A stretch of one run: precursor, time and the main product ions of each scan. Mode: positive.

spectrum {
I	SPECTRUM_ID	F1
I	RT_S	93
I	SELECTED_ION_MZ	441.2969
mass | Abund
441.2976 | 100.0
315.1573 | 11.7
157.0853 | 7.3
369.2138 | 5.3
230.1128 | 3.8
370.2182 | 2.8
197.1267 | 2.6
226.9523 | 2.4
348.2070 | 2.4
171.0066 | 1.9
169.1349 | 1.9
305.0571 | 1.9
310.1376 | 1.9
133.0991 | 1.8
185.0788 | 1.8
170.0626 | 1.8
167.0280 | 1.7
122.0081 | 1.6
318.1633 | 1.5
221.1339 | 1.4
121.0996 | 1.4
251.1977 | 1.4
270.9146 | 1.3
271.1458 | 1.3
222.8639 | 1.3
268.1358 | 1.3
377.2242 | 1.3
353.2682 | 1.2
}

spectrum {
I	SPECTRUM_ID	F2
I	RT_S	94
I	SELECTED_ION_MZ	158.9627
mass | Abund
130.0634 | 100.0
144.0795 | 81.1
115.0532 | 40.3
143.0734 | 37.3
117.0685 | 36.9
105.0689 | 34.8
103.0518 | 20.2
125.0587 | 19.7
156.0640 | 19.7
115.9794 | 19.3
98.9828 | 17.2
101.0572 | 16.7
99.0828 | 16.3
142.0616 | 15.9
103.9517 | 13.3
136.9567 | 12.4
116.1058 | 12.0
127.9794 | 12.0
113.9622 | 10.7
117.0286 | 9.9
119.0708 | 9.9
146.0594 | 9.9
128.9366 | 9.0
125.9816 | 7.7
132.0806 | 6.4
130.8825 | 5.6
131.0682 | 3.9
}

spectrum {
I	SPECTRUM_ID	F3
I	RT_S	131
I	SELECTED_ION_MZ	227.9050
mass | Abund
130.0640 | 100.0
118.0626 | 86.7
132.0431 | 83.4
95.0835 | 81.3
181.0979 | 60.4
125.0704 | 55.9
144.0797 | 54.4
145.0867 | 45.8
112.0862 | 39.9
119.9505 | 37.3
132.0784 | 35.5
141.0988 | 35.5
100.9294 | 35.2
104.0496 | 33.4
117.0545 | 31.4
118.9397 | 30.8
96.0426 | 30.2
106.0638 | 29.3
155.1174 | 29.0
146.0610 | 27.8
163.9396 | 27.8
165.0586 | 26.9
113.1069 | 26.6
97.9690 | 26.0
95.0571 | 23.7
103.0526 | 20.4
177.1043 | 18.3
101.9398 | 18.0
}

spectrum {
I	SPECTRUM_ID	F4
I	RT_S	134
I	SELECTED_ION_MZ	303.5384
mass | Abund
297.8636 | 100.0
298.1974 | 53.6
289.8647 | 27.1
278.1808 | 15.5
228.1386 | 13.2
264.1727 | 12.9
283.8551 | 11.1
290.1977 | 9.1
115.0849 | 7.0
284.1901 | 6.3
268.8469 | 6.0
269.8464 | 5.6
231.1552 | 4.1
95.0834 | 4.0
95.0588 | 3.9
112.0853 | 3.7
229.1437 | 3.7
292.1859 | 3.0
282.8543 | 3.0
270.1842 | 2.9
130.0620 | 2.7
254.1648 | 2.4
213.1383 | 2.3
298.8658 | 2.0
227.9040 | 2.0
}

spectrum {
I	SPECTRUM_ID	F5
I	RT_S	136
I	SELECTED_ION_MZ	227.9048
mass | Abund
227.9057 | 100.0
112.0857 | 17.3
213.1437 | 16.0
115.0852 | 10.3
95.0836 | 9.7
220.9059 | 8.9
221.1572 | 4.0
224.1278 | 3.8
206.1438 | 3.8
181.0968 | 3.2
157.1080 | 3.2
130.0625 | 3.1
121.0635 | 3.0
145.9282 | 3.0
163.9400 | 2.8
165.0551 | 2.7
198.1293 | 2.6
95.0596 | 2.6
196.1411 | 2.4
140.0812 | 2.3
183.1229 | 2.3
113.0696 | 2.1
141.1013 | 2.1
}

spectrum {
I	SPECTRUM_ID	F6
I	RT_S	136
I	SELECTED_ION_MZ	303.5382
mass | Abund
297.8630 | 100.0
298.1969 | 52.7
289.8650 | 30.1
264.1726 | 13.7
278.1805 | 13.7
228.1394 | 13.1
290.1999 | 7.4
283.8563 | 7.1
115.0854 | 5.7
284.1890 | 5.6
268.8484 | 5.6
95.0836 | 4.2
130.0636 | 4.2
112.0858 | 4.2
269.8468 | 4.1
231.1559 | 3.4
227.9055 | 3.3
288.8639 | 2.9
278.8482 | 2.5
292.1912 | 2.4
253.1647 | 2.4
229.1385 | 2.2
264.8400 | 2.1
298.8631 | 1.9
157.1084 | 1.7
269.1822 | 1.7
95.0580 | 1.7
221.1879 | 1.7
}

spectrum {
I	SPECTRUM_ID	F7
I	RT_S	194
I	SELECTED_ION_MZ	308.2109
mass | Abund
308.2110 | 100.0
294.2033 | 22.0
302.8697 | 16.4
282.8509 | 4.4
228.1393 | 4.0
294.8723 | 3.9
268.8459 | 3.9
269.1812 | 3.8
303.2025 | 3.0
288.8649 | 1.8
115.0850 | 1.8
112.0846 | 1.7
283.1861 | 1.5
130.0632 | 1.5
293.2016 | 1.3
95.0842 | 1.3
289.1974 | 1.1
245.1576 | 1.1
296.1924 | 1.0
280.1749 | 0.9
274.8563 | 0.9
222.1486 | 0.9
253.1652 | 0.8
221.8192 | 0.8
289.6834 | 0.7
305.2078 | 0.7
151.0906 | 0.7
}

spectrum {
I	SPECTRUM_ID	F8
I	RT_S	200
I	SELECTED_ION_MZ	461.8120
mass | Abund
461.8126 | 100.0
440.8023 | 15.8
453.2987 | 15.1
308.2104 | 14.5
453.8008 | 8.8
432.2878 | 7.5
444.7862 | 7.0
441.3031 | 3.7
308.8791 | 3.3
432.7904 | 2.6
419.7910 | 2.6
454.2974 | 2.6
445.2870 | 2.2
441.8033 | 2.0
424.2780 | 1.9
215.1386 | 1.8
436.2683 | 1.4
302.8700 | 1.3
294.2028 | 1.2
325.8472 | 1.2
411.2839 | 1.2
147.0751 | 1.1
420.2923 | 1.1
411.7825 | 1.0
423.7759 | 0.9
112.0856 | 0.9
415.2609 | 0.9
433.2946 | 0.8
}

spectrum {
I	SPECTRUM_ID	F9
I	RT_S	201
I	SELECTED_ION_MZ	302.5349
mass | Abund
294.2032 | 100.0
228.1377 | 99.8
211.1081 | 81.3
282.8518 | 58.8
231.9116 | 51.9
95.0846 | 37.2
130.0654 | 35.2
141.1003 | 31.6
268.8433 | 30.8
227.1566 | 27.2
169.0969 | 25.5
216.8965 | 24.8
299.0832 | 23.8
250.1661 | 21.6
269.1772 | 21.4
265.1826 | 19.7
212.1103 | 18.9
195.1588 | 18.2
254.1596 | 18.2
144.0794 | 16.5
242.1766 | 16.3
268.2268 | 16.0
112.0869 | 15.8
214.1239 | 15.5
218.1521 | 15.5
140.0796 | 15.3
283.8543 | 15.1
97.1010 | 14.8
}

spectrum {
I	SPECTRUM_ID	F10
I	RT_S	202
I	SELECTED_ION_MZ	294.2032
mass | Abund
257.2448 | 100.0
157.0823 | 92.1
99.0879 | 38.9
214.1207 | 38.0
244.1669 | 31.0
255.0237 | 28.4
122.0666 | 28.0
268.8419 | 27.5
110.0679 | 27.1
142.0934 | 25.3
154.0737 | 24.9
232.0678 | 24.9
95.0826 | 24.0
209.1488 | 24.0
132.0455 | 22.7
232.1508 | 22.7
249.1848 | 22.7
272.8831 | 22.7
250.9132 | 22.3
159.1182 | 21.4
95.0569 | 21.0
130.0627 | 21.0
158.1107 | 20.5
217.1514 | 20.5
266.2464 | 20.1
203.0625 | 19.7
283.1888 | 19.7
139.1470 | 19.2
}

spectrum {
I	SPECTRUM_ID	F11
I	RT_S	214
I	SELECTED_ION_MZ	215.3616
mass | Abund
129.1012 | 100.0
185.0716 | 30.8
167.0608 | 24.0
213.0651 | 19.5
195.0551 | 16.6
132.0443 | 10.8
147.1121 | 10.0
130.0855 | 8.6
212.1196 | 6.8
107.0840 | 5.5
157.0975 | 5.5
102.0878 | 5.3
181.1597 | 5.2
101.1044 | 5.1
112.0742 | 5.0
115.0067 | 5.0
211.9582 | 5.0
162.1278 | 4.9
111.0894 | 4.9
211.1452 | 4.8
113.1063 | 4.7
130.0650 | 4.7
205.1310 | 4.7
173.0483 | 4.6
186.0706 | 4.3
99.0737 | 4.2
111.1139 | 4.2
213.1003 | 4.2
}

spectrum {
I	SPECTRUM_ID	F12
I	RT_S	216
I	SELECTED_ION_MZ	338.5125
mass | Abund
244.1659 | 100.0
110.0698 | 60.4
129.1001 | 40.9
226.1283 | 26.4
147.1124 | 25.2
240.1255 | 21.2
274.1519 | 18.2
298.1540 | 17.7
312.1500 | 15.4
217.1344 | 15.3
184.1352 | 13.5
266.1614 | 13.2
245.1262 | 13.0
104.0502 | 12.9
264.9497 | 12.5
226.1555 | 12.1
245.1695 | 12.0
143.1156 | 10.3
182.1108 | 9.2
115.0845 | 8.6
213.1280 | 8.6
336.8936 | 8.3
286.8624 | 7.8
334.1734 | 7.8
227.1399 | 7.7
130.0843 | 7.3
246.1342 | 7.3
311.1559 | 7.1
}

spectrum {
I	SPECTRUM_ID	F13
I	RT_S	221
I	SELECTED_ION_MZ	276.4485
mass | Abund
129.1008 | 100.0
120.0778 | 19.4
201.0458 | 12.3
96.0782 | 9.9
136.0744 | 9.3
111.0894 | 9.0
95.0849 | 8.5
130.0647 | 8.4
219.0554 | 7.5
149.0189 | 7.4
121.0635 | 6.8
101.1045 | 6.6
226.1563 | 6.6
241.1575 | 6.5
219.1483 | 6.3
130.1071 | 6.2
144.0839 | 5.9
130.0854 | 5.8
131.0866 | 5.7
222.1599 | 5.6
132.0898 | 5.3
145.0825 | 5.2
97.1015 | 5.1
186.1260 | 5.1
179.0180 | 5.0
236.0789 | 4.9
258.1813 | 4.9
132.0430 | 4.9
}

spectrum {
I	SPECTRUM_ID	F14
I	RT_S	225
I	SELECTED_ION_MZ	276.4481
mass | Abund
129.1009 | 100.0
272.1927 | 31.2
257.1955 | 19.4
130.0852 | 12.3
131.0849 | 7.8
130.1040 | 7.5
147.1114 | 6.9
117.0679 | 6.6
105.0683 | 6.4
256.9362 | 5.7
214.8265 | 5.3
222.1605 | 5.2
240.1690 | 5.1
271.9448 | 5.1
101.1060 | 4.8
95.0834 | 4.6
258.1797 | 3.9
223.1430 | 3.6
273.1951 | 3.6
267.9362 | 3.5
271.1999 | 3.5
107.0832 | 3.4
136.0745 | 3.2
109.0983 | 3.2
151.1107 | 3.1
95.0466 | 2.9
}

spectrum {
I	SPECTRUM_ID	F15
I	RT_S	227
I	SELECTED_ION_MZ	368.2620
mass | Abund
368.2623 | 100.0
129.1009 | 8.1
362.9221 | 5.9
362.2592 | 3.9
131.0839 | 2.2
257.1963 | 2.2
363.2553 | 2.0
356.9125 | 1.6
117.0684 | 1.5
130.0863 | 1.0
275.2075 | 0.8
105.0680 | 0.7
101.1060 | 0.7
147.1128 | 0.6
130.1053 | 0.6
229.1588 | 0.6
357.2466 | 0.6
240.1706 | 0.6
292.2109 | 0.6
356.2546 | 0.5
}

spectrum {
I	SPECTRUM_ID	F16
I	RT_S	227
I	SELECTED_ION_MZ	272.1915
mass | Abund
129.1010 | 100.0
130.0853 | 11.4
117.0682 | 10.7
131.0841 | 9.8
105.0678 | 9.3
205.1329 | 8.6
101.1056 | 8.5
257.1967 | 6.4
147.1119 | 6.2
130.1039 | 5.9
222.1600 | 5.0
112.0747 | 4.2
109.0995 | 3.9
111.0901 | 3.9
240.1707 | 3.7
95.0842 | 3.6
96.0790 | 3.5
223.1437 | 3.0
252.2320 | 3.0
115.0531 | 3.0
124.1111 | 2.7
258.1810 | 2.7
139.0853 | 2.6
95.0472 | 2.4
195.1489 | 2.4
113.1058 | 2.3
129.0683 | 2.2
102.0896 | 2.2
}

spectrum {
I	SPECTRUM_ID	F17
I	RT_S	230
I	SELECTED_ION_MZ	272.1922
mass | Abund
129.1009 | 100.0
272.1924 | 29.5
257.1957 | 22.3
130.0852 | 10.2
117.0680 | 6.5
147.1122 | 6.3
131.0844 | 6.1
101.1058 | 6.1
240.1701 | 6.1
130.1033 | 6.0
256.9367 | 5.5
252.2324 | 5.2
267.9372 | 4.5
105.0678 | 4.3
95.0836 | 4.2
144.1015 | 4.2
258.1821 | 4.0
216.1336 | 3.9
222.1596 | 3.7
161.1285 | 3.7
121.0997 | 3.7
171.1130 | 3.7
109.0994 | 3.7
97.0994 | 3.3
}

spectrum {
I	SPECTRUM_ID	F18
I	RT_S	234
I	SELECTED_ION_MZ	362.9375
mass | Abund
360.9341 | 100.0
361.2687 | 78.8
362.9375 | 38.5
129.1007 | 15.5
356.9336 | 11.6
355.2592 | 8.8
357.2684 | 7.0
355.9265 | 3.7
257.1968 | 3.6
130.1040 | 2.6
95.0828 | 2.5
130.0848 | 2.3
351.2608 | 2.2
97.0987 | 2.2
337.0872 | 2.1
147.1116 | 1.9
354.9352 | 1.9
360.2090 | 1.8
275.2065 | 1.7
296.8867 | 1.7
110.0701 | 1.6
289.2227 | 1.6
215.0812 | 1.5
292.2115 | 1.5
360.6847 | 1.4
247.1290 | 1.4
357.9330 | 1.3
109.0992 | 1.3
}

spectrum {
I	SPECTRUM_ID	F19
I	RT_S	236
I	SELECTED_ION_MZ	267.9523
mass | Abund
129.1009 | 100.0
252.2315 | 20.7
257.1959 | 17.6
95.0835 | 16.4
130.0849 | 13.6
267.9525 | 11.6
147.1120 | 8.4
240.1700 | 6.4
109.0993 | 6.1
130.1039 | 5.6
101.1056 | 5.5
222.1592 | 5.4
107.0845 | 4.2
258.1975 | 3.8
205.1338 | 3.5
223.1454 | 3.4
216.1338 | 3.2
124.1107 | 3.0
}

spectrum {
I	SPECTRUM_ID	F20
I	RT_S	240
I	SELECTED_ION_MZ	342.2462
mass | Abund
270.9524 | 100.0
271.2025 | 60.4
226.1440 | 39.9
342.2471 | 23.4
198.1483 | 21.7
129.1008 | 16.7
292.2113 | 8.1
95.0848 | 4.4
338.2376 | 3.7
123.1159 | 3.5
185.0783 | 3.4
337.9108 | 3.4
120.0784 | 3.4
271.7048 | 3.3
336.9046 | 3.1
130.0849 | 2.8
209.0923 | 2.7
275.2090 | 2.7
257.1956 | 2.7
107.0852 | 2.6
332.9002 | 2.6
333.2356 | 2.6
286.2110 | 2.5
181.0967 | 2.4
263.2001 | 2.4
200.1394 | 2.4
228.1337 | 2.3
281.1962 | 2.3
}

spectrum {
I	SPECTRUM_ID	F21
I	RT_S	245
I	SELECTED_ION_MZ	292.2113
mass | Abund
129.1004 | 100.0
292.2094 | 68.7
270.9534 | 52.9
257.1976 | 23.9
290.1857 | 19.4
130.0848 | 16.5
157.0827 | 15.5
271.2029 | 13.9
283.9531 | 13.4
177.1012 | 13.0
156.1001 | 12.7
110.0704 | 12.0
136.0750 | 12.0
275.1993 | 11.9
106.0484 | 11.7
268.2030 | 11.4
287.9505 | 10.5
275.9505 | 10.1
290.1591 | 9.4
240.1757 | 9.4
130.0637 | 9.2
280.7075 | 8.9
195.1087 | 8.6
98.0935 | 8.4
160.0753 | 8.1
147.1104 | 7.9
274.8578 | 7.6
120.0803 | 7.3
}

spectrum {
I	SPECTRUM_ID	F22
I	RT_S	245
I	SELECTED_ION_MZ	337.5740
mass | Abund
270.9524 | 100.0
271.2023 | 80.7
268.9514 | 38.1
292.2131 | 35.7
267.9511 | 30.9
129.1014 | 29.1
184.1329 | 26.9
213.1317 | 21.6
268.2032 | 20.7
212.1276 | 15.3
131.0862 | 14.6
269.2028 | 13.8
257.1942 | 13.5
211.1440 | 12.1
132.1008 | 11.1
186.1393 | 10.4
275.2060 | 10.3
229.1523 | 9.8
272.1698 | 9.6
95.0841 | 9.5
264.7019 | 9.5
116.0682 | 8.7
181.0987 | 8.7
294.1776 | 8.7
291.1877 | 8.2
333.9086 | 8.1
120.0773 | 8.0
245.1277 | 8.0
}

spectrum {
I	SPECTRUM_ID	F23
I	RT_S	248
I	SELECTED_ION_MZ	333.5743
mass | Abund
212.1281 | 100.0
184.1326 | 60.2
296.8830 | 30.0
213.1306 | 22.2
129.1006 | 20.4
284.7060 | 19.5
156.1367 | 15.8
270.9509 | 15.0
128.1054 | 13.4
297.2173 | 12.5
268.9521 | 11.7
105.0679 | 10.9
131.0840 | 10.7
257.1971 | 10.2
330.2019 | 10.1
271.2025 | 9.5
279.9526 | 9.5
244.1651 | 8.7
284.9557 | 7.6
287.2123 | 7.2
185.1366 | 7.1
195.1142 | 6.9
229.1542 | 6.8
262.0148 | 6.8
285.2047 | 6.8
137.1309 | 6.6
110.0695 | 6.5
197.1277 | 6.5
}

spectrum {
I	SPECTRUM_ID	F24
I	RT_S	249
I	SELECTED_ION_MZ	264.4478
mass | Abund
129.1011 | 100.0
261.1384 | 81.3
262.0974 | 54.7
183.0909 | 26.6
262.1396 | 19.0
257.1966 | 16.7
230.1910 | 10.3
121.1001 | 8.6
147.1114 | 7.5
95.0845 | 7.2
97.0997 | 7.0
101.1040 | 7.0
248.2003 | 6.1
130.0851 | 5.1
130.1045 | 4.7
253.9344 | 4.5
130.0640 | 4.4
184.0934 | 4.3
260.1891 | 4.3
}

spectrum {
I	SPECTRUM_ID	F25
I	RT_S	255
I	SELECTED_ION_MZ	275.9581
mass | Abund
129.1009 | 100.0
147.1116 | 40.4
234.1445 | 38.1
214.8266 | 35.9
271.7024 | 29.4
130.0857 | 25.6
209.1518 | 18.5
275.9587 | 17.9
257.1970 | 16.1
215.1592 | 13.8
136.0750 | 13.7
271.9523 | 12.6
240.1701 | 8.5
272.2026 | 8.5
95.0838 | 8.5
121.0997 | 7.7
209.1900 | 7.1
216.1335 | 7.0
105.0667 | 6.9
101.1052 | 6.0
205.1328 | 6.0
102.0892 | 5.2
266.7068 | 4.6
110.0688 | 4.5
212.1783 | 4.5
156.0760 | 4.2
116.0689 | 4.0
251.1383 | 3.9
}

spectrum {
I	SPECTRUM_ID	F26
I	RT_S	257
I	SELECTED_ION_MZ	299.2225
mass | Abund
129.1008 | 100.0
110.0689 | 20.4
257.1967 | 14.2
112.0728 | 12.7
95.0832 | 9.6
130.0838 | 8.5
116.0685 | 7.9
117.0694 | 7.9
130.1044 | 7.2
147.1093 | 6.9
211.0865 | 6.2
96.0800 | 5.3
240.1696 | 5.3
141.9857 | 5.1
142.1058 | 4.8
156.0749 | 4.8
156.1112 | 4.8
142.0859 | 4.6
129.0690 | 4.6
205.1346 | 4.4
217.1256 | 4.4
143.1173 | 4.4
137.1318 | 4.3
120.0790 | 4.2
258.2502 | 4.1
121.0831 | 4.0
121.0991 | 4.0
198.1038 | 4.0
}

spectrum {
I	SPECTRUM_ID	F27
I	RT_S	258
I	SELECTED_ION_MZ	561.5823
mass | Abund
300.1557 | 100.0
203.1038 | 69.5
110.0701 | 39.4
217.1170 | 37.9
120.0791 | 37.6
330.1902 | 35.5
183.1474 | 34.9
314.1716 | 34.3
369.2189 | 32.0
129.1010 | 29.6
185.1632 | 29.0
261.1515 | 25.1
301.1563 | 24.9
211.1460 | 21.6
187.1071 | 21.3
558.3423 | 20.7
101.0693 | 19.8
400.7084 | 17.5
551.7748 | 17.5
212.1492 | 17.2
136.0753 | 16.9
542.0759 | 16.9
540.9011 | 16.6
211.7914 | 16.0
238.1560 | 16.0
244.1343 | 16.0
319.1888 | 16.0
487.0864 | 16.0
}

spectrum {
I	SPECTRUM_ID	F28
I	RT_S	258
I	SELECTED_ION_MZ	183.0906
mass | Abund
183.0931 | 100.0
97.9666 | 62.9
115.0521 | 30.8
142.0616 | 27.8
101.9479 | 18.8
100.9301 | 18.3
128.9361 | 17.0
116.0566 | 15.8
130.0657 | 15.8
181.0760 | 15.6
118.9431 | 13.6
153.9581 | 12.2
178.0490 | 11.5
136.0927 | 11.1
116.9707 | 10.9
157.0778 | 10.6
120.0799 | 10.2
97.9350 | 10.0
168.0762 | 9.7
155.0606 | 9.5
137.9561 | 9.3
107.9470 | 8.8
129.0320 | 8.8
129.9712 | 8.8
135.9166 | 8.8
108.9479 | 8.6
112.9898 | 8.6
98.9689 | 8.1
}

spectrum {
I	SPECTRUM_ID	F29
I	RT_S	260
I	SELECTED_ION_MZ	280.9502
mass | Abund
129.1008 | 100.0
248.2004 | 38.9
266.2102 | 38.7
204.1754 | 18.8
151.1117 | 18.5
124.1107 | 18.0
95.0829 | 14.7
130.0849 | 14.0
222.1841 | 13.1
131.0852 | 11.6
134.0939 | 10.4
230.1913 | 9.7
194.1901 | 8.8
222.1605 | 8.0
99.0784 | 7.8
117.0675 | 7.8
252.2313 | 7.4
267.2147 | 6.7
116.0698 | 6.5
257.1976 | 6.2
205.1331 | 6.2
249.2037 | 5.6
130.1030 | 5.6
139.0863 | 5.4
109.0999 | 5.1
101.1062 | 4.8
152.1075 | 4.8
112.0745 | 4.7
}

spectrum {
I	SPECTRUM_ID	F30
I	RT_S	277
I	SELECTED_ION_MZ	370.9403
mass | Abund
366.9380 | 100.0
367.2721 | 79.0
129.1010 | 28.6
360.9341 | 19.0
361.2675 | 17.1
369.2150 | 11.5
367.9397 | 9.7
370.9413 | 7.4
95.0835 | 6.1
257.1960 | 6.0
355.2623 | 5.1
354.9309 | 4.3
292.2111 | 3.9
275.2078 | 3.8
147.1121 | 3.7
109.0996 | 3.5
130.0851 | 3.3
361.9344 | 2.6
368.2681 | 2.4
123.1145 | 2.2
130.1039 | 2.1
134.0256 | 1.9
101.1051 | 1.7
216.1342 | 1.7
165.1638 | 1.6
189.1642 | 1.4
330.2509 | 1.4
355.9283 | 1.4
}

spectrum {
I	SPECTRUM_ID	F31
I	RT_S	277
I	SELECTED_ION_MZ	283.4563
mass | Abund
129.1009 | 100.0
95.0839 | 21.2
257.1971 | 12.3
130.0847 | 9.8
101.1057 | 7.7
110.0698 | 7.0
205.1332 | 6.8
147.1113 | 6.6
222.1595 | 5.9
130.1031 | 5.8
109.0994 | 5.0
275.2071 | 4.0
240.1707 | 3.9
112.0743 | 3.8
223.1450 | 3.8
139.0859 | 3.4
111.0899 | 3.4
258.1821 | 3.0
95.0470 | 3.0
105.0677 | 2.8
96.0804 | 2.7
128.0696 | 2.6
195.1489 | 2.3
116.0696 | 2.1
153.0999 | 2.1
102.0898 | 2.1
127.0855 | 1.8
105.0437 | 1.7
}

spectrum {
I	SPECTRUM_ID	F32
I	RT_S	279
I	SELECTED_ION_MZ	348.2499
mass | Abund
226.1434 | 100.0
348.2498 | 86.2
198.1492 | 60.5
129.1013 | 30.5
342.2458 | 18.7
292.2110 | 8.8
227.1465 | 8.7
130.0638 | 7.8
257.1978 | 7.4
283.7083 | 7.4
199.1501 | 7.3
265.1933 | 6.8
109.0988 | 5.1
275.7043 | 4.8
336.2432 | 4.5
342.9125 | 4.2
95.0836 | 4.1
286.2076 | 3.5
264.9436 | 3.4
343.9164 | 3.4
247.1123 | 3.4
275.2070 | 3.3
263.9440 | 3.2
116.0693 | 3.2
133.1000 | 3.0
264.1943 | 2.8
}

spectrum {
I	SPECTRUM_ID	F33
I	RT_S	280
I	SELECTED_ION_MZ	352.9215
mass | Abund
352.9207 | 100.0
129.1012 | 50.4
247.1103 | 47.8
120.0791 | 28.4
346.9159 | 25.7
283.7076 | 22.4
116.0688 | 22.2
347.2524 | 19.5
147.1129 | 17.7
348.9176 | 17.4
263.9454 | 16.9
130.0632 | 16.7
257.1962 | 16.6
216.1313 | 16.5
292.2126 | 15.9
128.0692 | 12.5
130.0842 | 11.2
342.9196 | 10.2
96.0787 | 9.5
349.2565 | 9.1
341.2428 | 8.9
213.1225 | 8.4
142.0959 | 8.0
170.0828 | 8.0
}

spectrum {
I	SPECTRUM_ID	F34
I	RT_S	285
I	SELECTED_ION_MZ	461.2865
mass | Abund
110.0697 | 100.0
251.1503 | 69.7
129.1013 | 62.2
223.1571 | 44.9
229.1554 | 40.9
130.0635 | 28.8
257.1965 | 21.7
284.1389 | 18.9
178.1328 | 17.2
263.1379 | 16.9
370.2761 | 16.9
360.1877 | 15.2
169.1349 | 14.4
252.1522 | 13.3
120.0789 | 11.2
183.1481 | 10.9
230.1549 | 10.9
211.1454 | 8.8
159.0906 | 8.2
198.1232 | 8.1
397.9442 | 8.0
106.0469 | 7.9
157.0976 | 7.6
363.1781 | 7.0
278.1524 | 7.0
156.0782 | 6.7
205.1002 | 6.7
319.2123 | 6.6
}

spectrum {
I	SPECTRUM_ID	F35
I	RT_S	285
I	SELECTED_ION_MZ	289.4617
mass | Abund
116.0691 | 100.0
110.0696 | 76.2
251.1501 | 55.3
129.1009 | 45.5
223.1554 | 42.5
270.1993 | 12.6
178.1343 | 8.4
252.1530 | 7.5
95.0839 | 7.3
257.1963 | 7.3
130.0849 | 6.3
224.1583 | 5.8
274.7070 | 5.4
267.6997 | 5.0
111.0723 | 4.9
275.2075 | 4.4
161.1090 | 4.4
117.0725 | 4.2
263.9440 | 3.9
183.1492 | 3.8
138.0653 | 3.0
102.0891 | 3.0
130.1039 | 2.9
206.1287 | 2.8
270.7005 | 2.8
147.1112 | 2.7
101.1063 | 2.6
}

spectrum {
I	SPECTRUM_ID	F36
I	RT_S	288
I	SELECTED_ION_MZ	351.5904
mass | Abund
129.1011 | 100.0
227.1469 | 42.2
346.9174 | 41.3
345.9159 | 37.1
120.0792 | 35.4
277.9611 | 30.0
278.2111 | 26.9
346.2464 | 22.7
347.2521 | 19.9
199.1516 | 19.8
116.0697 | 18.7
226.1444 | 18.5
130.0845 | 17.6
205.0974 | 15.9
110.0699 | 14.9
198.1479 | 14.2
257.1953 | 13.9
96.0777 | 13.6
342.2494 | 12.9
188.0714 | 11.9
130.1045 | 10.7
296.8849 | 10.5
348.7305 | 9.8
304.2011 | 8.8
267.9509 | 8.7
275.2051 | 8.5
}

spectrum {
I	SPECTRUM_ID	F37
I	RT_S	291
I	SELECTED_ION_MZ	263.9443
mass | Abund
144.0794 | 100.0
129.1010 | 72.2
161.1070 | 25.2
261.1380 | 23.6
260.1750 | 19.9
145.0827 | 17.1
144.1000 | 11.4
257.1967 | 10.6
261.1798 | 7.8
161.1274 | 7.1
162.1112 | 6.6
183.0916 | 5.6
107.0836 | 5.2
130.1044 | 4.9
230.1903 | 4.9
95.0839 | 4.7
101.1052 | 4.5
262.1981 | 3.7
262.1417 | 3.6
135.1160 | 3.5
222.1591 | 3.5
240.1696 | 3.0
97.0985 | 2.9
122.0587 | 2.9
171.1131 | 2.8
102.0893 | 2.5
258.1989 | 2.3
109.0988 | 2.3
}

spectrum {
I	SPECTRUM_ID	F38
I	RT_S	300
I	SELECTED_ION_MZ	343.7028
mass | Abund
229.1542 | 100.0
214.1295 | 51.2
142.0963 | 30.5
112.0852 | 16.5
169.1085 | 14.3
311.1822 | 14.1
197.1030 | 13.9
230.1571 | 11.1
156.0938 | 10.8
157.1076 | 10.5
120.0792 | 10.1
155.0805 | 8.6
186.1342 | 8.3
217.1331 | 6.8
215.1321 | 5.3
198.1481 | 5.3
127.0851 | 5.2
183.1488 | 5.1
226.1432 | 4.7
140.1420 | 4.1
310.1981 | 3.8
129.1013 | 3.5
278.1561 | 3.2
216.1326 | 3.1
294.1560 | 2.9
154.0961 | 2.9
140.0807 | 2.7
295.1865 | 2.4
}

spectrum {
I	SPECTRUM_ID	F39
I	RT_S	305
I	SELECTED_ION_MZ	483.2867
mass | Abund
215.1386 | 100.0
216.1416 | 12.1
211.1437 | 11.7
183.1490 | 10.3
316.1860 | 8.6
474.2824 | 8.3
483.2870 | 7.0
417.7388 | 5.2
474.7844 | 4.0
367.2145 | 3.7
308.1964 | 3.5
126.0535 | 3.2
409.2437 | 3.1
101.0686 | 3.1
230.1130 | 3.1
421.2810 | 2.9
169.1334 | 2.8
376.2209 | 2.5
440.2491 | 2.5
302.1502 | 2.5
424.7483 | 2.4
129.1009 | 2.4
415.7444 | 2.2
391.2316 | 2.2
316.6913 | 1.8
416.2436 | 1.7
418.2404 | 1.7
199.1068 | 1.5
}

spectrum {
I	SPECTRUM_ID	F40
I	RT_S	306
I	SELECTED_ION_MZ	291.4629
mass | Abund
129.1009 | 100.0
257.1969 | 17.3
271.9507 | 15.2
95.0838 | 13.5
144.1013 | 9.4
161.1295 | 9.2
289.2207 | 8.9
101.1052 | 7.1
285.2054 | 6.5
130.1043 | 6.4
107.0839 | 6.2
256.9363 | 5.6
272.1999 | 5.6
109.0992 | 4.9
222.1599 | 4.5
97.0989 | 4.5
130.0853 | 4.3
258.2004 | 4.1
131.0837 | 4.0
}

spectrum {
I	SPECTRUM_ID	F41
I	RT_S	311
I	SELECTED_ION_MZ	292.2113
mass | Abund
129.1008 | 100.0
292.2111 | 79.7
260.1635 | 27.9
213.1279 | 19.7
96.0785 | 15.3
257.1971 | 15.0
128.1058 | 13.5
147.1117 | 10.2
95.0838 | 9.2
286.2076 | 9.0
231.1377 | 7.5
130.0849 | 6.0
130.1046 | 5.6
284.7056 | 5.5
290.7044 | 5.3
286.8669 | 5.3
275.2073 | 5.2
258.1867 | 5.0
116.0698 | 4.6
261.1674 | 4.6
109.1002 | 4.1
101.1049 | 4.0
216.1346 | 4.0
171.1137 | 3.9
}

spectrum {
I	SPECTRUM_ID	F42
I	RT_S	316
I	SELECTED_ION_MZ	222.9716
mass | Abund
129.1008 | 100.0
130.0850 | 12.0
124.1107 | 10.6
101.1054 | 7.7
147.1118 | 6.7
130.1035 | 5.2
205.1338 | 4.9
95.0841 | 4.5
97.0995 | 3.7
146.1273 | 3.7
215.1557 | 3.3
96.0788 | 2.7
212.1751 | 2.5
111.0889 | 2.5
139.0854 | 2.3
171.1132 | 2.2
102.0904 | 2.2
112.0744 | 2.2
128.0694 | 2.0
121.0989 | 1.9
109.0995 | 1.8
107.0836 | 1.8
95.0472 | 1.7
}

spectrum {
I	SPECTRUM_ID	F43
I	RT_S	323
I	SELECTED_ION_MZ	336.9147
mass | Abund
129.1006 | 100.0
128.0691 | 66.5
170.0803 | 60.9
212.1287 | 47.8
184.1336 | 46.5
336.9142 | 30.2
116.0692 | 28.6
257.1960 | 28.5
286.2079 | 26.2
271.7081 | 22.0
188.0916 | 18.7
130.0850 | 18.2
96.0781 | 18.0
332.2436 | 16.7
111.0793 | 15.5
151.0853 | 15.1
207.1729 | 13.7
185.1326 | 12.4
147.1121 | 12.3
301.7123 | 12.0
130.1057 | 11.6
189.0328 | 10.2
231.0595 | 10.2
130.0481 | 10.1
189.0940 | 9.8
171.1116 | 9.3
}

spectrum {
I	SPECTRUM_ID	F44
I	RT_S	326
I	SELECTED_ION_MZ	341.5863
mass | Abund
116.0691 | 100.0
251.1494 | 48.9
229.1542 | 28.5
110.0700 | 25.6
129.1010 | 24.8
223.1546 | 18.8
217.1500 | 9.2
166.0615 | 8.8
234.1248 | 6.5
117.0718 | 6.1
252.1541 | 5.6
332.9763 | 5.6
333.2266 | 5.5
271.7080 | 5.5
138.0658 | 4.9
211.1443 | 4.9
257.1935 | 4.8
261.1354 | 4.8
143.0256 | 4.4
151.0843 | 4.1
324.2305 | 4.0
319.2126 | 3.8
120.0791 | 3.8
183.1487 | 3.8
281.9604 | 3.7
96.0792 | 3.3
111.0759 | 3.2
95.0848 | 3.2
}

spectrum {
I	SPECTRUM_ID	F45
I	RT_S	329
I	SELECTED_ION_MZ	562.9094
mass | Abund
562.9102 | 100.0
129.1009 | 8.4
215.1389 | 3.7
263.1402 | 3.2
116.0685 | 2.3
553.9019 | 2.0
554.4029 | 1.9
326.2079 | 1.9
257.1955 | 1.8
554.9004 | 1.8
189.1237 | 1.7
136.0745 | 1.5
229.1549 | 1.4
230.1135 | 1.4
244.1282 | 1.4
379.9568 | 1.4
133.0845 | 1.3
126.0893 | 1.2
415.3045 | 1.1
541.8983 | 1.1
555.4000 | 1.1
380.2911 | 1.0
437.8112 | 1.0
561.3468 | 0.9
461.2886 | 0.9
499.3664 | 0.9
559.3250 | 0.8
199.1435 | 0.8
}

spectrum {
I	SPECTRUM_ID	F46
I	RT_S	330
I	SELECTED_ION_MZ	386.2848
mass | Abund
129.1004 | 100.0
376.2811 | 82.2
386.2835 | 63.9
229.1554 | 63.6
116.0685 | 52.4
379.9566 | 32.3
361.9389 | 31.8
384.2748 | 29.8
338.1812 | 26.7
382.9492 | 25.0
380.2857 | 24.9
370.2117 | 23.3
375.9411 | 22.0
370.2782 | 20.3
382.2774 | 18.3
376.1950 | 18.2
374.9360 | 16.5
362.2711 | 14.5
378.2668 | 14.1
383.9378 | 13.8
323.1906 | 13.7
372.2816 | 13.5
136.0741 | 13.2
216.0977 | 12.9
360.9327 | 12.5
225.0992 | 12.5
376.9476 | 11.7
370.9357 | 10.7
}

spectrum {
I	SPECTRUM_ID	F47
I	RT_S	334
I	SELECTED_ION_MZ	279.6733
mass | Abund
129.1008 | 100.0
257.1971 | 19.6
130.0855 | 13.0
95.0834 | 10.3
101.1059 | 8.2
147.1120 | 7.6
275.2074 | 7.5
130.1039 | 6.9
240.1698 | 6.5
109.0988 | 6.0
222.1590 | 4.4
238.1559 | 3.8
128.0697 | 3.5
105.0679 | 3.4
97.0989 | 3.2
205.1314 | 3.1
112.0740 | 2.6
107.0834 | 2.5
102.0890 | 2.5
97.0627 | 2.4
258.1978 | 2.3
216.1337 | 2.2
223.1447 | 2.1
96.0788 | 2.0
198.1240 | 2.0
139.0845 | 1.9
267.1823 | 1.9
111.0894 | 1.8
}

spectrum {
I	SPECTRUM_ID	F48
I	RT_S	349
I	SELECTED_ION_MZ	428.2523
mass | Abund
263.1388 | 100.0
397.2439 | 69.9
360.1916 | 62.4
297.1871 | 56.9
298.1756 | 54.5
296.1965 | 26.8
197.1280 | 20.5
199.1078 | 18.0
395.2653 | 17.7
297.6888 | 15.6
398.2465 | 14.2
361.1950 | 14.1
264.1418 | 13.2
369.2492 | 13.1
171.1127 | 12.8
345.7125 | 12.0
169.1340 | 10.4
280.1655 | 9.8
299.1791 | 8.1
428.2540 | 6.9
129.1013 | 5.4
120.0799 | 5.3
199.1431 | 5.2
279.1701 | 5.0
395.2279 | 4.6
229.1544 | 4.0
367.2707 | 4.0
379.2336 | 4.0
}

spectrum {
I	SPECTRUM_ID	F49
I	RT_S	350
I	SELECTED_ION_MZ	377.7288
mass | Abund
296.1964 | 100.0
197.1282 | 80.6
263.1391 | 55.6
169.1332 | 42.5
129.1009 | 29.2
360.1920 | 25.7
367.2696 | 18.1
184.1393 | 17.0
294.1807 | 14.4
297.1997 | 14.4
264.1421 | 11.0
247.1636 | 10.9
198.1320 | 10.0
116.0693 | 9.2
295.1881 | 8.2
257.1970 | 7.8
361.1941 | 6.7
365.2543 | 5.5
170.1369 | 4.5
171.1485 | 4.2
128.0688 | 4.1
199.1408 | 3.8
120.0795 | 3.6
374.2749 | 3.5
126.0540 | 3.5
375.9491 | 3.4
166.0857 | 3.3
95.0841 | 3.2
}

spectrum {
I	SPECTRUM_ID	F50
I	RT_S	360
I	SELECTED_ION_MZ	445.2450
mass | Abund
136.0743 | 100.0
229.1541 | 96.4
235.1438 | 94.2
383.2286 | 89.5
263.1386 | 43.8
399.2023 | 42.6
245.1281 | 36.3
286.1747 | 30.5
217.1333 | 30.2
155.0809 | 19.8
314.1786 | 17.7
384.2303 | 17.3
236.1467 | 14.2
129.0999 | 11.7
137.0778 | 10.2
230.1577 | 10.1
400.2076 | 10.0
376.9519 | 9.7
127.0847 | 8.6
360.1912 | 8.1
120.0794 | 6.9
337.2217 | 5.4
377.2864 | 5.3
314.6780 | 5.2
252.1334 | 5.2
379.6975 | 5.1
246.1328 | 5.1
371.2072 | 4.6
}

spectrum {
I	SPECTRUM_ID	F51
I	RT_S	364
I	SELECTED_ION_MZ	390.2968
mass | Abund
390.2965 | 100.0
129.1005 | 30.8
221.1882 | 21.6
366.1961 | 13.9
294.2436 | 13.2
268.2256 | 12.4
376.2148 | 11.7
374.7119 | 11.0
229.0975 | 10.0
384.2915 | 9.7
387.2303 | 9.6
388.2778 | 8.9
387.2749 | 8.7
229.1547 | 7.9
116.0684 | 7.8
386.9439 | 7.8
211.1090 | 7.3
388.1520 | 7.0
370.9474 | 7.0
120.0792 | 6.7
361.9418 | 6.7
257.1966 | 6.3
388.1870 | 6.3
387.9465 | 6.2
312.2525 | 6.1
369.1755 | 6.1
96.0794 | 6.0
184.0760 | 5.8
}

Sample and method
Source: Xenorhabdus
MS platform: impact
Study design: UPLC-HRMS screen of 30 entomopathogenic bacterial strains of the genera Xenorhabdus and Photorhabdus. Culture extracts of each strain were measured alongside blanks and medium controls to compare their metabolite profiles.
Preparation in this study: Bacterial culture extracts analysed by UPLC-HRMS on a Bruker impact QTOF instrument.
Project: Xenorhabdus Photorhabdus GoetheUni
Tags: Xenorhabdus, Photorhabus
